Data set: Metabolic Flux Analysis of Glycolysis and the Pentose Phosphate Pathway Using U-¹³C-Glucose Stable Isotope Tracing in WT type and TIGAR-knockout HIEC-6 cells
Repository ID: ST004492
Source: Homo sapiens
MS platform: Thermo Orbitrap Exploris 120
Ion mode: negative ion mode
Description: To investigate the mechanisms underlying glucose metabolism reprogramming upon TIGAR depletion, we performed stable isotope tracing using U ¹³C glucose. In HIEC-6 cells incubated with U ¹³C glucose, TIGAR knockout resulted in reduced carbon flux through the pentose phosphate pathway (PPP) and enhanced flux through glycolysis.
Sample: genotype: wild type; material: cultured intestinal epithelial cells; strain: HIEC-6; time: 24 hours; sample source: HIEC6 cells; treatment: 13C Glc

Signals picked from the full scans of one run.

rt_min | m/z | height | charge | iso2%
2.64 | 114.9341 | 2.5e5 | - | -
2.65 | 211.9292 | 3.0e5 | - | -
2.65 | 190.9860 | 2.0e5 | 1 | 41
2.65 | 141.0169 | 1.6e6 | - | -
2.65 | 168.8362 | 6.2e5 | - | -
2.65 | 172.8302 | 5.1e5 | - | -
2.65 | 282.0844 | 4.4e5 | 1 | -
2.65 | 148.0437 | 2.0e5 | 1 | 20
2.66 | 191.9838 | 4.6e5 | - | -
2.66 | 153.0057 | 3.4e5 | 1 | -
2.67 | 156.0780 | 3.3e5 | - | -
2.67 | 174.8291 | 2.2e5 | - | -
2.68 | 156.0780 | 4.6e5 | - | -
2.68 | 176.0838 | 2.4e5 | - | -
2.68 | 153.9981 | 2.3e5 | - | -
2.69 | 85.0043 | 3.5e5 | - | -
2.69 | 263.9846 | 3.4e5 | - | -
2.69 | 209.1547 | 2.8e5 | - | -
2.69 | 324.0058 | 2.7e5 | - | -
2.69 | 282.9930 | 2.1e5 | - | -
2.69 | 264.9824 | 1.9e5 | - | -
2.70 | 207.0978 | 1.9e6 | 1 | 1
2.70 | 276.9147 | 1.7e6 | 1 | 64
2.70 | 134.8947 | 1.7e6 | - | -
2.70 | 158.9391 | 1.6e6 | - | -
2.70 | 230.0468 | 1.0e6 | 1 | 5
2.70 | 319.0768 | 7.5e5 | 1 | 12
2.70 | 325.0036 | 7.3e5 | 1 | -
2.70 | 215.0231 | 5.6e5 | - | -
2.70 | 389.9890 | 5.4e5 | - | -
2.70 | 100.9336 | 3.4e5 | - | -
2.70 | 176.0839 | 3.2e5 | - | -
2.70 | 233.0214 | 3.1e5 | - | -
2.70 | 115.9207 | 2.9e5 | - | -
2.70 | 414.0334 | 4.8e5 | 1 | 12
2.70 | 206.0024 | 4.0e5 | 1 | 37
2.70 | 300.9591 | 3.4e5 | - | -
2.70 | 240.9380 | 2.6e5 | - | -
2.70 | 391.9858 | 2.2e5 | - | -
2.71 | 307.0231 | 3.6e5 | 1 | -
2.71 | 114.9341 | 2.5e5 | - | -
2.72 | 182.0128 | 4.1e5 | - | -
2.72 | 114.9493 | 2.9e5 | - | -
2.73 | 194.9058 | 2.0e6 | - | -
2.73 | 168.8362 | 5.5e5 | - | -
2.73 | 151.0612 | 2.7e5 | - | -
2.73 | 89.0244 | 2.0e5 | - | -
2.74 | 170.8332 | 8.9e5 | - | -
2.74 | 218.9583 | 1.9e5 | - | -
2.74 | 141.0169 | 1.6e6 | - | -
2.74 | 191.9838 | 4.9e5 | - | -
2.75 | 163.8403 | 4.2e5 | - | -
2.75 | 89.0244 | 1.3e6 | - | -
2.75 | 182.0129 | 7.3e5 | 1 | 6
2.77 | 182.0129 | 6.4e5 | 1 | -
2.78 | 186.0455 | 7.8e5 | - | -
2.78 | 91.0311 | 9.8e5 | - | -
2.78 | 146.0823 | 5.4e5 | - | -
2.78 | 177.0121 | 2.1e5 | - | -
2.78 | 300.1065 | 2.0e5 | - | -
2.78 | 78.9189 | 1.6e6 | - | -
2.78 | 226.0892 | 2.2e5 | - | -
2.78 | 115.9207 | 1.9e5 | - | -
2.79 | 178.8441 | 1.0e6 | - | -
2.79 | 214.7831 | 5.7e5 | 1 | 90
2.79 | 319.1310 | 5.5e5 | - | -
2.79 | 333.1272 | 4.2e5 | 1 | -
2.79 | 316.1209 | 2.9e5 | - | -
2.79 | 316.0342 | 2.1e5 | - | -
2.79 | 224.0224 | 2.0e5 | - | -
2.79 | 276.0620 | 1.9e5 | - | -
2.79 | 134.8949 | 1.6e6 | - | -
2.79 | 91.0311 | 1.4e6 | - | -
2.79 | 194.9058 | 9.6e5 | - | -
2.79 | 100.9336 | 4.5e5 | - | -
2.79 | 300.0276 | 2.9e5 | - | -
2.79 | 319.0325 | 2.6e5 | 1 | -
2.79 | 298.0295 | 2.1e5 | - | -
2.80 | 204.0481 | 1.4e6 | - | -
2.80 | 203.0866 | 7.8e5 | - | -
2.80 | 237.9859 | 4.3e5 | - | -
2.80 | 115.0208 | 3.3e5 | - | -
2.80 | 330.1171 | 2.8e5 | 1 | -
2.80 | 211.7847 | 1.9e5 | - | -
2.80 | 186.0456 | 1.3e6 | 1 | 10
2.80 | 202.0788 | 1.0e6 | - | -
2.80 | 209.7874 | 3.7e5 | - | -
2.80 | 302.6825 | 3.4e5 | - | -
2.80 | 207.7898 | 3.3e5 | - | -
2.80 | 182.8249 | 2.5e5 | - | -
2.80 | 179.8443 | 2.1e5 | - | -
2.80 | 227.0324 | 2.0e5 | - | -
2.81 | 180.8421 | 1.6e6 | - | -
2.81 | 178.8441 | 1.5e6 | - | -
2.81 | 258.7329 | 7.2e5 | - | -
2.81 | 260.7305 | 7.1e5 | - | -
2.81 | 192.0587 | 6.9e5 | - | -
2.81 | 262.7283 | 5.6e5 | - | -
2.81 | 118.0308 | 5.4e5 | - | -
2.81 | 201.0380 | 4.3e5 | - | -
2.81 | 304.6803 | 4.3e5 | - | -
2.81 | 306.6781 | 3.7e5 | - | -
2.81 | 201.0709 | 3.6e5 | 1 | -
2.81 | 253.7371 | 3.1e5 | - | -
2.81 | 246.9781 | 3.0e5 | - | -
2.81 | 176.9726 | 2.8e5 | - | -
2.81 | 256.7352 | 2.6e5 | - | -
2.81 | 87.0088 | 2.4e5 | - | -
2.81 | 255.7348 | 2.3e5 | - | -
2.81 | 207.0582 | 1.4e6 | - | -
2.81 | 90.0188 | 3.5e5 | - | -
2.81 | 163.8965 | 2.2e5 | - | -
2.82 | 238.9837 | 6.6e5 | - | -
2.82 | 91.0311 | 1.5e6 | - | -
2.82 | 88.0404 | 1.5e6 | - | -
2.82 | 191.0554 | 6.0e5 | - | -
2.82 | 241.9938 | 5.9e5 | - | -
2.82 | 212.7858 | 4.3e5 | - | -
2.82 | 188.0453 | 4.1e5 | 1 | -
2.82 | 240.9959 | 3.9e5 | - | -
2.82 | 91.0287 | 2.4e5 | - | -
2.82 | 194.9058 | 8.1e5 | - | -
2.82 | 74.0239 | 3.6e5 | - | -
2.82 | 130.0510 | 2.6e5 | - | -
2.83 | 168.9894 | 2.5e5 | - | -
2.84 | 208.9731 | 5.9e5 | - | -
2.84 | 88.0404 | 5.4e5 | - | -
2.84 | 249.9882 | 3.0e5 | - | -
2.84 | 149.9931 | 2.2e5 | - | -
2.84 | 184.9287 | 1.9e5 | - | -
2.84 | 174.0375 | 4.2e5 | - | -
2.84 | 267.0657 | 3.3e5 | - | -
2.85 | 207.9753 | 3.4e5 | - | -
2.85 | 205.9631 | 3.0e5 | - | -
2.85 | 194.9058 | 1.3e6 | - | -
2.85 | 130.0874 | 1.3e6 | - | -
2.85 | 204.9652 | 2.1e5 | - | -
2.86 | 179.0561 | 4.9e5 | - | -
2.86 | 168.8362 | 4.2e5 | - | -
2.86 | 171.0275 | 2.0e5 | - | -
2.87 | 280.0837 | 7.4e5 | 1 | -
2.87 | 174.9570 | 3.1e5 | - | -
2.87 | 170.8332 | 6.9e5 | - | -
2.87 | 279.0873 | 1.9e5 | - | -
2.87 | 277.0736 | 4.0e5 | - | -
2.89 | 73.0295 | 2.6e5 | - | -
2.90 | 103.0401 | 2.4e5 | - | -
2.90 | 113.0244 | 2.5e5 | - | -
2.91 | 304.9783 | 2.4e5 | - | -
2.91 | 114.9341 | 2.3e5 | - | -
2.91 | 215.0328 | 1.5e6 | 1 | 35
2.91 | 179.0561 | 9.6e5 | - | -
2.91 | 367.1053 | 7.3e5 | - | -
2.91 | 191.9838 | 4.8e5 | - | -
2.91 | 71.0139 | 3.7e5 | - | -
2.91 | 373.1254 | 2.7e5 | 1 | -
2.92 | 221.0529 | 3.1e5 | - | -
2.92 | 159.9392 | 3.0e5 | - | -
2.92 | 85.0043 | 2.6e5 | - | -
2.92 | 185.0762 | 2.0e5 | - | -
2.92 | 278.9814 | 4.6e5 | - | -
2.92 | 179.0561 | 8.7e5 | - | -
2.92 | 91.0311 | 2.0e5 | - | -
2.94 | 114.9493 | 2.2e5 | - | -
2.95 | 159.9392 | 3.2e5 | - | -
2.96 | 114.9341 | 1.9e5 | - | -
2.96 | 141.0169 | 1.6e6 | - | -
2.96 | 194.9058 | 1.4e6 | - | -
2.96 | 168.8362 | 4.7e5 | - | -
2.96 | 190.9860 | 1.9e5 | - | -
2.97 | 158.9393 | 1.2e6 | - | -
2.97 | 116.9725 | 4.0e5 | - | -
2.97 | 211.9292 | 2.7e5 | - | -
2.99 | 201.0255 | 6.0e5 | - | -
2.99 | 191.9838 | 5.2e5 | - | -
2.99 | 172.8302 | 3.8e5 | - | -
2.99 | 163.8403 | 2.9e5 | - | -
2.99 | 136.8920 | 3.5e5 | - | -
3.00 | 100.9336 | 3.3e5 | - | -
3.00 | 400.1977 | 3.2e5 | - | -
3.01 | 114.9493 | 2.5e5 | - | -
3.01 | 267.0657 | 6.4e5 | 1 | 4
3.01 | 198.0747 | 1.1e6 | - | -
3.01 | 234.0081 | 2.2e5 | - | -
3.01 | 144.0666 | 2.0e5 | - | -
3.02 | 432.0921 | 3.2e5 | 1 | -
3.02 | 291.0659 | 2.6e5 | - | -
3.02 | 174.0303 | 2.6e5 | - | -
3.02 | 265.1479 | 2.5e5 | - | -
3.02 | 258.0833 | 2.2e5 | - | -
3.03 | 293.0316 | 1.3e6 | 1 | -
3.03 | 255.1326 | 1.1e6 | 1 | -
3.03 | 100.9336 | 9.3e5 | - | -
3.03 | 232.0125 | 6.4e5 | - | -
3.03 | 407.1470 | 6.4e5 | - | -
3.03 | 349.0915 | 6.0e5 | - | -
3.03 | 325.0471 | 4.1e5 | - | -
3.03 | 226.9765 | 3.0e5 | - | -
3.03 | 274.0609 | 2.8e5 | - | -
3.03 | 308.0788 | 2.6e5 | 1 | -
3.03 | 327.0431 | 2.3e5 | - | -
3.03 | 249.9385 | 2.3e5 | - | -
3.03 | 513.0976 | 2.0e5 | - | -
3.03 | 208.9659 | 9.2e5 | - | -
3.03 | 203.0866 | 4.9e5 | - | -
3.03 | 251.9355 | 2.4e5 | - | -
3.03 | 201.0710 | 2.2e5 | - | -
3.03 | 406.1493 | 1.9e5 | - | -
3.04 | 289.0704 | 7.5e5 | 1 | -
3.04 | 251.0707 | 6.7e5 | 1 | -
3.04 | 209.1547 | 5.4e5 | - | -
3.04 | 233.0104 | 5.2e5 | 1 | -
3.04 | 210.9630 | 2.9e5 | - | -
3.04 | 139.9846 | 2.5e5 | - | -
3.04 | 351.0867 | 2.3e5 | - | -
3.04 | 271.9615 | 2.3e5 | - | -
3.04 | 300.0395 | 2.1e5 | - | -
3.04 | 117.0750 | 1.6e6 | 1 | -
3.04 | 268.9871 | 6.6e5 | - | -
3.04 | 191.9838 | 4.9e5 | - | -
3.04 | 159.9392 | 4.2e5 | - | -
3.04 | 160.0615 | 4.0e5 | - | -
3.04 | 292.0337 | 3.3e5 | 1 | 46
3.04 | 248.9367 | 3.2e5 | - | -
3.04 | 114.9341 | 3.0e5 | - | -
3.04 | 99.9258 | 3.0e5 | - | -
3.04 | 74.0247 | 2.9e5 | - | -
3.04 | 114.9493 | 2.6e5 | - | -
3.04 | 298.1296 | 2.5e5 | - | -
3.04 | 266.0310 | 2.1e5 | - | -
3.05 | 251.0209 | 5.8e5 | - | -
3.05 | 270.9841 | 2.2e5 | - | -
3.05 | 253.1446 | 2.2e5 | - | -
3.05 | 293.1753 | 2.2e5 | - | -
3.06 | 158.9391 | 1.6e6 | - | -
3.06 | 130.0874 | 1.2e6 | - | -
3.06 | 236.9528 | 2.2e5 | - | -
3.06 | 170.8332 | 4.0e5 | - | -
3.07 | 142.9249 | 2.2e5 | - | -
3.07 | 170.9969 | 3.2e5 | - | -
3.08 | 199.0724 | 4.3e5 | - | -
3.08 | 191.9838 | 4.2e5 | 1 | -
3.09 | 85.0043 | 2.6e5 | - | -
3.11 | 168.9894 | 2.2e5 | - | -
3.11 | 251.0707 | 3.4e5 | 1 | 6
3.12 | 136.8917 | 7.4e5 | - | -
3.12 | 135.8948 | 2.9e5 | 1 | 34
3.15 | 163.8403 | 5.1e5 | - | -
3.15 | 165.8373 | 5.1e5 | - | -
3.15 | 191.9838 | 4.2e5 | - | -
3.15 | 187.8848 | 2.3e5 | - | -
3.15 | 189.0405 | 2.2e5 | - | -
3.15 | 92.0345 | 1.5e6 | - | -
3.15 | 117.9287 | 8.5e5 | - | -
3.15 | 114.0561 | 7.4e5 | - | -
3.15 | 114.9341 | 3.6e5 | - | -
3.15 | 154.9474 | 3.5e5 | - | -
3.15 | 211.9292 | 3.2e5 | - | -
3.15 | 161.9136 | 2.7e5 | - | -
3.15 | 216.8538 | 2.7e5 | - | -
3.15 | 118.9269 | 2.6e5 | - | -
3.15 | 172.9579 | 2.1e5 | - | -
3.15 | 92.9280 | 2.1e5 | - | -
3.15 | 189.8818 | 1.9e5 | - | -
3.15 | 272.8832 | 1.9e5 | - | -
3.17 | 141.0170 | 1.7e6 | - | -
3.17 | 158.9391 | 1.4e6 | - | -
3.17 | 191.9838 | 5.9e5 | 1 | -
3.17 | 238.9688 | 2.0e5 | 1 | -
3.18 | 142.9249 | 2.1e5 | - | -
3.18 | 155.0826 | 2.2e5 | - | -
3.19 | 199.0724 | 1.8e6 | 1 | -
3.19 | 236.9713 | 1.3e6 | - | -
3.19 | 160.9355 | 8.2e5 | - | -
3.19 | 201.0255 | 7.6e5 | 1 | 17
3.19 | 298.9977 | 3.0e5 | 1 | -
3.19 | 158.9391 | 1.6e6 | - | -
3.19 | 130.0874 | 9.1e5 | - | -
3.19 | 170.8332 | 5.7e5 | 1 | 53
3.19 | 159.9392 | 3.8e5 | - | -
3.19 | 218.9583 | 2.3e5 | - | -
3.19 | 190.9860 | 2.3e5 | - | -
3.20 | 114.0561 | 2.0e6 | - | -
3.20 | 217.0030 | 1.2e6 | 1 | 2
3.20 | 168.8362 | 3.8e5 | - | -
3.20 | 158.9391 | 1.7e6 | - | -
3.20 | 114.9493 | 2.8e5 | - | -
3.22 | 242.9269 | 1.8e6 | 1 | 67
3.22 | 291.0159 | 5.6e5 | 1 | 13
3.22 | 346.0580 | 3.9e5 | 1 | 29
3.22 | 322.0137 | 4.2e5 | 1 | 32
3.22 | 206.9503 | 2.8e5 | - | -
3.22 | 196.0591 | 2.6e5 | 1 | 12
3.23 | 266.9714 | 3.5e5 | - | -
3.23 | 119.0350 | 2.7e5 | - | -
3.23 | 102.0196 | 2.2e5 | - | -
3.23 | 249.0053 | 2.1e5 | 1 | 20
3.23 | 290.0181 | 2.0e5 | 1 | 31
3.23 | 158.9391 | 1.6e6 | - | -
3.24 | 159.9392 | 3.6e5 | - | -
3.24 | 168.8363 | 2.9e5 | - | -
3.24 | 85.0043 | 2.8e5 | - | -
3.25 | 163.0400 | 3.5e5 | - | -
3.25 | 191.9838 | 5.0e5 | - | -
3.26 | 119.0502 | 5.8e5 | - | -
3.26 | 308.9376 | 1.7e6 | - | -
3.26 | 310.9346 | 1.1e6 | - | -
3.26 | 202.0485 | 9.6e5 | 1 | -
3.26 | 130.0874 | 8.7e5 | - | -
3.26 | 284.0517 | 3.3e5 | - | -
3.26 | 313.9335 | 2.7e5 | - | -
3.26 | 129.0194 | 2.4e5 | - | -
3.26 | 273.1245 | 2.1e5 | - | -
3.27 | 307.1122 | 1.5e6 | 1 | 5
3.27 | 262.0697 | 1.0e6 | 1 | -
3.27 | 229.1346 | 9.0e5 | 1 | -
3.27 | 189.0405 | 8.9e5 | 1 | -
3.27 | 239.0595 | 6.5e5 | - | -
3.27 | 589.0934 | 6.2e5 | 1 | -
3.27 | 379.0082 | 3.9e5 | - | -
3.27 | 315.9305 | 3.5e5 | - | -
3.27 | 152.0023 | 2.8e5 | - | -
3.27 | 357.0263 | 7.4e5 | 1 | -
3.27 | 356.0285 | 4.1e5 | 1 | 42
3.27 | 114.9341 | 3.6e5 | - | -
3.27 | 251.0707 | 2.3e5 | - | -
3.28 | 158.9391 | 1.6e6 | - | -
3.28 | 206.0492 | 8.9e5 | 1 | 5
3.28 | 117.9287 | 8.1e5 | - | -
3.28 | 93.0346 | 6.9e5 | - | -
3.28 | 208.0559 | 5.8e5 | - | -
3.28 | 181.0289 | 4.3e5 | - | -
3.28 | 218.9916 | 2.9e5 | - | -
3.28 | 500.0608 | 2.8e5 | 1 | -
3.28 | 136.0768 | 2.2e5 | - | -
3.28 | 176.8953 | 2.2e5 | - | -
3.28 | 192.9114 | 2.0e5 | - | -
3.28 | 599.1319 | 1.9e6 | 1 | 6
3.28 | 405.1044 | 1.1e6 | 1 | -
3.28 | 119.0503 | 1.0e6 | 1 | -
3.28 | 249.9813 | 9.3e5 | 1 | -
3.28 | 100.9336 | 7.3e5 | - | -
3.28 | 421.0783 | 6.9e5 | 1 | 10
3.28 | 478.0792 | 5.9e5 | 1 | -
3.28 | 195.9058 | 5.4e5 | - | -
3.28 | 102.0196 | 5.0e5 | - | -
3.28 | 297.0053 | 2.7e5 | - | -
3.28 | 165.0193 | 2.6e5 | - | -
3.28 | 453.0369 | 2.4e5 | - | -
3.28 | 801.1902 | 2.2e5 | - | -
3.28 | 315.0159 | 2.0e5 | - | -
3.29 | 238.0252 | 1.4e6 | 1 | 34
3.29 | 417.0602 | 1.0e6 | 1 | 37
3.29 | 146.0459 | 8.0e5 | - | -
3.29 | 296.0074 | 7.1e5 | - | -
3.29 | 621.1138 | 6.6e5 | 1 | 14
3.29 | 598.1342 | 3.9e5 | - | -
3.29 | 620.1160 | 3.5e5 | - | -
3.29 | 586.1784 | 3.3e5 | 1 | -
3.29 | 802.1890 | 3.0e5 | 1 | 22
3.29 | 643.0961 | 2.6e5 | 1 | -
3.29 | 378.0105 | 2.4e5 | - | -
3.29 | 657.0905 | 2.0e5 | - | -
3.29 | 608.1604 | 2.0e5 | 1 | -
3.29 | 134.8947 | 1.3e6 | - | -
3.29 | 121.0295 | 5.3e5 | - | -
3.29 | 192.0336 | 5.0e5 | - | -
3.29 | 201.0710 | 3.9e5 | - | -
3.29 | 238.9128 | 3.6e5 | - | -
3.29 | 115.9207 | 3.4e5 | - | -
3.29 | 298.0030 | 3.1e5 | - | -
3.29 | 476.0165 | 2.3e5 | - | -
3.29 | 418.0574 | 2.1e5 | - | -
3.29 | 72.0091 | 2.0e5 | - | -
3.29 | 309.9409 | 1.9e5 | 1 | 80
3.29 | 265.0499 | 6.1e5 | 1 | -
3.29 | 74.0247 | 2.0e5 | - | -
3.29 | 349.1016 | 1.9e5 | - | -
3.30 | 102.0197 | 6.9e5 | 1 | -
3.30 | 231.0235 | 2.3e5 | - | -
3.31 | 146.0459 | 1.0e6 | 1 | -
3.32 | 163.0403 | 7.6e5 | - | -
3.32 | 313.0136 | 2.0e5 | - | -
3.34 | 280.9970 | 3.0e5 | 1 | -
3.34 | 170.8332 | 2.8e5 | - | -
3.34 | 80.9168 | 2.0e5 | - | -
3.34 | 223.0686 | 1.8e6 | - | -
3.34 | 383.1768 | 1.6e6 | - | -
3.34 | 92.0345 | 1.1e6 | - | -
3.34 | 371.1366 | 9.4e5 | 1 | 3
3.34 | 376.1603 | 5.6e5 | - | -
3.34 | 382.1805 | 3.9e5 | - | -
3.34 | 236.9768 | 3.3e5 | - | -
3.34 | 370.1402 | 2.6e5 | 1 | 42
3.34 | 191.9838 | 5.3e5 | 1 | -
3.34 | 287.0172 | 4.3e5 | 1 | -
3.34 | 186.0885 | 2.4e5 | - | -
3.34 | 78.9189 | 2.2e5 | - | -
3.35 | 141.0169 | 1.7e6 | 1 | -
3.35 | 381.1612 | 2.3e5 | - | -
